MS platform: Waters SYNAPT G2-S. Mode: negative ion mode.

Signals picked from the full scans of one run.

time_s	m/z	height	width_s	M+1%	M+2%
40	160.842	1.2e4	3	-	-
40	162.839	1.1e4	3	-	-
40	164.837	3.7e3	3	-	-
41	152.002	7.5e3	3	-	-
41	141.869	1.6e3	3	-	-
42	184.877	3.0e3	9	-	-
42	146.966	2.1e3	4	-	-
43	124.007	1.4e4	5	-	-
43	208.985	2.3e3	4	-	-
44	191.995	1.6e3	4	-	-
46	174.956	9.9e3	5	-	-
46	112.986	6.1e3	5	-	-
46	242.944	3.3e3	4	-	-
46	130.966	2.9e3	5	-	-
46	378.918	2.2e3	7	-	-
46	304.913	1.9e3	4	-	-
47	341.109	7.4e3	5	-	-
47	194.905	2.4e3	6	-	-
47	150.915	1.9e3	5	-	-
48	203.035	2.2e3	4	-	-
49	224.060	2.2e3	4	-	-
49	339.867	1.6e3	4	-	-
52	248.960	4.3e4	7	4	2
52	316.948	3.9e4	7	5	-
52	112.986	3.4e4	7	2	-
52	384.935	2.7e4	7	6	3
52	452.922	2.6e4	7	7	-
52	520.909	2.0e4	7	10	3
52	588.897	2.0e4	7	8	3
52	180.973	1.4e4	7	4	-
52	656.884	8.5e3	8	12	-
52	792.857	6.8e3	5	-	-
52	724.871	6.3e3	5	-	-
52	860.845	5.0e3	5	-	-
52	928.831	4.6e3	5	-	-
52	592.874	2.0e3	5	-	-
52	864.821	1.8e3	5	-	-
52	660.860	1.8e3	5	-	-
52	932.806	1.8e3	5	-	-
52	604.870	1.7e3	5	-	-
52	728.848	1.7e3	5	-	-
52	536.883	1.7e3	9	-	-
52	157.012	1.6e3	6	-	-
52	796.834	1.6e3	5	-	-
52	1000.794	1.6e3	5	43	-
53	524.887	1.9e3	5	-	-
55	378.918	7.2e3	5	-	-
55	514.892	3.8e3	5	-	-
55	446.906	3.6e3	5	-	-
55	582.879	3.4e3	6	-	-
57	174.956	2.6e4	5	3	-
57	304.914	9.4e3	4	-	-
57	242.943	6.6e3	5	-	-
57	130.966	5.7e3	5	-	-
57	310.931	4.3e3	5	-	-
57	146.961	2.5e3	5	-	-
57	508.875	1.8e3	4	-	-
58	194.905	2.1e3	7	-	-
61	339.867	1.6e3	201	-	-
62	243.880	2.3e3	230	-	-
64	157.012	3.2e3	4	-	-
64	89.024	2.0e3	4	-	-
64	218.983	2.0e3	4	-	-
86	149.987	1.9e3	8	-	-
87	196.028	1.1e4	8	6	5
247	224.060	8.3e3	5	12	-
257	242.943	3.9e3	322	-	-
266	520.909	2.3e3	285	-	-
292	168.989	1.7e3	38	-	-
313	378.918	2.9e3	321	-	-
317	174.956	1.1e4	322	-	-
319	384.935	4.1e3	300	-	-
327	310.930	2.7e3	278	11	-
344	588.896	1.6e3	310	-	-
360	146.961	1.6e3	223	-	-
365	530.278	2.2e4	6	29	10
365	598.265	4.0e3	6	29	-
365	130.966	3.2e3	303	-	-
377	514.246	3.3e3	5	-	-
378	209.079	5.8e3	6	10	-
378	187.097	4.1e3	5	-	-
378	269.045	2.3e3	8	17	23
378	277.066	1.6e3	6	-	-
379	512.268	2.4e3	4	-	-
386	536.265	5.3e3	5	24	-
386	666.223	2.7e3	6	-	-
387	514.283	4.1e6	5	29	8
387	582.270	3.1e5	6	24	7
387	1051.554	1.1e5	5	53	22
387	650.257	3.2e4	7	26	10
387	718.244	1.8e4	7	33	12
387	1119.540	1.4e4	5	57	23
387	786.231	1.0e4	7	36	13
387	1187.527	7.0e3	5	57	28
387	598.237	5.7e3	6	32	9
387	572.242	5.3e3	6	33	38
387	1029.572	5.2e3	5	53	-
387	515.321	3.6e3	5	-	-
387	780.215	2.7e3	6	34	14
387	626.296	2.1e3	6	31	-
387	848.201	2.0e3	6	36	-
387	515.431	1.9e3	3	-	-
387	515.192	1.8e3	5	-	-
388	644.240	6.3e3	6	26	10
388	712.227	4.6e3	7	26	15
388	854.218	3.9e3	8	37	15
388	922.206	1.8e3	7	46	-
391	310.930	1.8e3	25	-	-
393	452.922	2.1e3	51	-	-
394	512.267	9.0e3	4	30	-
394	248.960	6.8e3	69	-	-
394	580.255	1.7e3	4	37	-
396	316.947	4.9e3	52	8	-
396	384.934	2.7e3	25	10	-
397	242.943	3.3e3	70	-	-
398	277.908	1.6e3	5	-	-
400	112.986	7.7e3	71	-	-
402	171.103	1.6e3	11	13	-
405	180.973	3.1e3	71	7	-
405	378.918	2.1e3	51	-	-
411	498.288	9.7e5	4	25	6
411	566.275	1.0e5	4	24	8
411	634.262	1.2e4	4	30	10
411	702.249	1.1e4	4	30	10
411	770.236	6.4e3	4	33	-
411	1019.563	5.2e3	3	-	-
411	838.223	2.7e3	4	-	-
411	556.247	2.5e3	4	-	-
411	628.244	2.3e3	4	-	-
411	696.232	1.9e3	4	-	-
413	572.242	2.9e3	4	-	-
413	922.205	1.6e3	4	-	-
414	514.283	1.0e6	4	26	6
414	582.270	1.0e5	4	25	8
414	650.257	2.0e4	4	27	10
414	718.244	1.3e4	4	30	10
414	786.231	7.3e3	4	34	17
414	854.216	2.8e3	4	49	-
414	598.236	2.2e3	4	-	-
418	542.278	3.3e3	6	32	12
420	510.252	8.2e3	5	29	-
420	496.273	2.7e3	5	22	-
427	165.979	8.6e4	5	6	7
427	394.887	4.1e3	6	-	-
427	396.884	3.0e3	5	12	17
427	134.007	2.7e3	5	-	-
427	487.235	1.6e3	5	20	-
429	150.002	1.8e3	6	-	-
430	181.974	2.4e3	9	-	-
439	215.129	1.9e3	5	-	-
439	237.110	1.6e3	5	-	-
441	498.288	1.1e6	5	25	6
441	566.275	1.1e5	5	25	8
441	634.262	1.7e4	5	30	-
441	702.250	1.1e4	5	29	11
441	770.235	6.5e3	5	33	10
441	838.223	3.1e3	5	33	-
441	556.247	2.2e3	5	-	-
441	628.245	2.0e3	5	29	-
441	582.244	1.8e3	5	-	-
441	696.233	1.6e3	5	37	-
445	407.280	2.1e3	3	-	-
447	521.322	4.6e3	3	-	-
448	242.176	1.1e4	4	-	-
450	540.299	5.3e4	5	27	9
450	608.285	7.7e3	5	30	-
453	920.553	6.5e3	6	61	25
456	329.233	2.0e3	4	26	-
457	295.608	1.2e4	13	35	-
457	614.206	1.9e3	11	27	-
460	464.301	6.2e5	5	23	3
460	408.283	1.5e5	5	-	-
460	532.288	7.6e4	5	26	-
460	894.567	3.2e4	3	55	-
460	447.133	1.8e4	5	21	-
460	600.274	1.4e4	5	31	-
460	920.552	8.5e3	5	49	18
460	668.262	4.4e3	5	41	-
460	522.259	3.9e3	5	30	25
460	736.249	2.0e3	5	-	-
460	486.282	1.7e3	5	-	-
461	515.121	1.6e3	5	-	-
465	407.280	7.2e5	4	-	-
465	475.267	2.3e5	4	22	3
465	453.285	1.0e5	4	24	4
465	837.547	8.5e4	4	43	11
465	815.565	5.4e4	6	46	11
465	543.253	3.4e4	4	26	6
465	409.285	1.9e4	4	-	-
465	611.241	1.7e4	4	26	-
465	905.534	1.0e4	9	59	17
465	679.228	7.5e3	9	32	8
465	465.238	6.1e3	4	35	42
465	405.264	5.8e3	4	23	-
465	973.520	5.7e3	9	-	-
465	503.267	4.9e3	4	29	-
465	537.237	4.6e3	4	-	-
465	747.214	3.0e3	9	31	-
465	605.224	2.9e3	4	-	-
465	1041.506	2.8e3	3	61	24
465	491.237	2.1e3	4	-	-
465	492.255	2.0e3	3	32	-
465	815.202	1.7e3	9	34	-
465	519.293	1.7e3	4	26	-
465	429.261	1.6e3	4	-	-
467	480.277	8.3e3	5	32	9
468	316.947	2.3e3	6	-	-
471	407.280	9.2e5	4	21	3
471	475.267	2.3e5	4	23	1
471	453.285	7.3e4	4	22	-
471	837.546	6.5e4	4	47	-
471	815.565	3.4e4	4	-	-
471	543.254	3.3e4	5	25	5
471	611.241	1.6e4	5	29	-
471	905.535	1.4e4	4	-	-
471	465.238	7.0e3	7	-	-
471	679.228	6.7e3	5	-	-
471	973.521	6.1e3	4	-	-
471	537.237	5.2e3	5	29	-
471	503.267	4.3e3	7	-	-
471	547.197	3.6e3	4	-	-
471	467.238	3.1e3	5	-	-
471	747.215	2.8e3	7	-	-
471	519.292	1.9e3	7	-	-
471	673.211	1.6e3	7	-	-
472	405.263	1.8e3	5	-	-
475	496.273	4.0e3	15	37	12
475	752.196	2.3e3	9	32	16
476	296.616	1.6e5	15	30	-
476	616.221	1.9e4	15	30	15
476	594.240	4.1e3	13	34	14
476	684.208	3.2e3	9	31	12
477	514.283	2.5e3	11	33	-
478	315.136	1.1e4	6	19	-
478	754.242	3.7e3	5	33	12
478	283.110	2.0e3	6	-	-
479	482.294	1.1e6	5	25	6
479	550.281	8.6e4	5	25	8
479	618.268	9.5e3	5	-	-
479	686.255	6.4e3	5	36	6
479	987.575	6.2e3	4	63	-
479	622.210	3.1e3	5	46	-
479	822.229	2.1e3	4	27	-
479	540.252	1.9e3	5	51	-
481	619.287	3.4e3	35	-	-
481	405.264	3.0e3	4	-	-
483	293.179	1.1e4	6	14	6
489	274.885	1.9e3	16	15	-
492	395.309	9.0e3	4	-	-
492	463.297	3.6e3	4	-	-
492	953.533	2.0e3	17	-	-
492	194.906	1.6e3	13	-	-
493	251.132	5.2e3	6	16	-
493	269.129	2.1e3	16	-	-
493	209.155	1.9e3	3	-	-
497	411.305	2.0e6	5	23	3
497	407.280	5.9e5	5	21	3
497	479.292	1.3e5	5	22	4
497	819.590	4.9e4	7	-	-
497	410.298	2.8e4	3	-	-
497	547.278	1.9e4	8	-	-
497	551.222	1.9e4	3	31	-
497	837.546	1.3e4	3	47	-
497	913.583	9.8e3	5	-	-
497	457.310	9.4e3	3	-	-
497	909.559	7.3e3	7	61	22
497	615.267	7.1e3	7	-	-
497	547.197	5.8e3	3	-	-
497	453.284	3.7e3	6	21	-
497	471.261	2.5e3	6	-	-
497	500.277	2.2e3	58	40	-
497	903.547	2.2e3	3	-	-
497	977.547	2.1e3	5	-	-
497	912.574	1.6e3	7	-	-
498	475.267	4.3e4	4	29	5
498	543.254	6.1e3	7	33	9
498	611.241	2.5e3	7	29	-
500	904.558	8.1e4	6	48	17
500	972.544	5.0e3	4	63	-
501	448.306	7.6e5	4	24	3
501	516.293	9.9e4	4	23	-
501	548.231	2.0e4	4	42	-
501	588.224	1.2e4	4	38	-
501	584.280	1.1e4	3	-	-
501	617.293	6.0e3	14	24	-
502	454.275	1.6e3	4	-	-
503	395.310	1.2e6	4	21	3
503	391.285	4.1e5	4	21	2
503	463.297	1.3e5	4	21	4
503	441.315	7.4e4	4	22	4
503	813.607	6.5e4	3	46	-
503	809.582	4.8e4	4	-	-
503	459.272	4.5e4	4	24	-
503	437.290	2.2e4	4	-	-
503	535.227	1.4e4	4	34	-
503	531.284	1.1e4	4	28	20
503	881.594	8.9e3	4	65	19
503	394.302	6.7e3	4	-	-
503	495.235	5.1e3	4	-	-
503	599.271	4.8e3	6	25	-
503	531.202	4.6e3	8	-	-
503	878.573	3.8e3	4	-	-
503	491.298	3.2e3	4	-	-
503	873.545	2.4e3	6	-	-
503	449.242	2.2e3	4	-	-
503	454.270	1.9e3	4	-	-
503	603.213	1.8e3	4	-	-
503	950.585	1.7e3	4	-	-
503	507.324	1.6e3	4	-	-
503	440.249	1.6e3	20	-	-
503	844.684	1.6e3	22	78	27
504	527.259	6.2e3	5	-	-
504	595.246	3.4e3	5	30	-
504	667.257	1.8e3	7	-	-
507	455.240	1.1e4	31	22	5
507	810.530	5.7e3	18	30	-
508	307.158	2.6e3	6	-	-
508	174.956	2.1e3	29	-	-
508	248.960	1.6e3	17	-	-
509	439.246	6.2e3	20	-	-
509	112.986	2.0e3	27	-	-
510	295.158	4.9e3	5	15	-
510	467.240	2.8e3	6	-	-
510	274.885	1.8e3	33	-	-
512	236.105	1.6e4	4	-	-
512	221.154	1.3e4	4	-	-
512	293.176	1.2e4	4	19	-
512	361.163	9.8e3	4	-	-
512	220.147	3.4e3	4	-	-
513	631.308	6.6e3	24	28	9
514	265.148	1.8e5	6	10	4
514	333.135	5.9e3	6	-	-
514	810.546	3.7e3	14	-	-
514	405.065	2.5e3	7	27	-
515	510.289	4.2e3	7	38	-
518	481.256	4.3e3	33	-	-
519	339.185	3.8e3	6	-	-
520	469.256	2.4e4	23	22	-
520	297.153	2.2e4	13	16	5
520	395.310	7.1e3	3	21	-
520	537.244	2.1e3	18	-	-
521	374.244	3.9e4	4	20	-
522	452.277	8.1e3	29	-	-
522	387.285	2.6e3	4	-	-
523	383.210	2.2e3	6	-	-
524	321.210	8.9e3	6	18	-
524	669.324	2.2e3	12	27	-
524	251.129	2.1e3	5	-	-
530	309.174	2.9e4	6	15	-
531	507.271	4.3e3	8	28	-
531	843.411	2.7e3	18	48	17
531	281.248	1.9e3	96	-	-
531	771.388	1.7e3	11	-	-
533	116.929	2.2e4	110	-	-
533	478.293	1.1e4	58	-	-
533	614.330	4.8e3	59	30	8
533	713.311	4.5e3	18	34	-
533	546.280	2.1e3	43	-	-
534	453.261	2.3e3	24	26	-
534	859.687	1.6e3	44	60	-
535	279.163	1.2e4	8	13	6
535	495.272	1.7e3	35	-	-
536	99.926	2.5e3	106	-	-
536	542.309	1.8e3	4	-	-
537	353.200	2.1e4	6	17	-
538	645.324	6.7e4	15	26	6
538	599.319	4.4e3	50	-	-
540	275.168	1.1e4	15	17	6
541	117.929	2.4e3	106	-	-
541	858.676	1.6e3	18	-	-
542	311.168	8.1e4	10	16	5
542	825.402	2.9e3	26	-	-
542	379.155	2.8e3	9	25	-
543	397.226	1.4e4	5	21	8
543	393.295	1.9e3	4	-	-
544	713.350	3.7e3	20	39	-
544	872.567	3.0e3	5	-	-
544	809.404	2.0e3	29	-	-
545	441.252	7.7e3	5	22	-
545	739.366	1.7e3	21	48	-
546	483.272	1.6e5	6	20	5
546	551.259	6.9e3	5	24	11
546	255.233	3.7e3	37	21	-
546	812.540	3.3e3	40	36	11
546	583.197	2.9e3	6	39	-
546	623.190	2.2e3	6	39	-
546	685.353	1.9e3	20	-	-
547	671.340	4.8e3	14	32	-
547	288.619	2.9e3	40	-	-
547	771.391	2.4e3	29	-	-
548	463.297	3.6e4	5	-	-
548	753.381	2.2e4	19	38	13
548	539.298	1.4e4	36	27	6
548	535.227	9.9e3	4	-	-
548	525.282	4.8e3	59	-	-
548	701.350	4.4e3	21	36	10
548	465.303	1.7e3	6	-	-
549	395.310	7.8e5	4	21	3
549	391.285	7.3e5	5	22	2
549	441.315	4.6e4	4	24	-
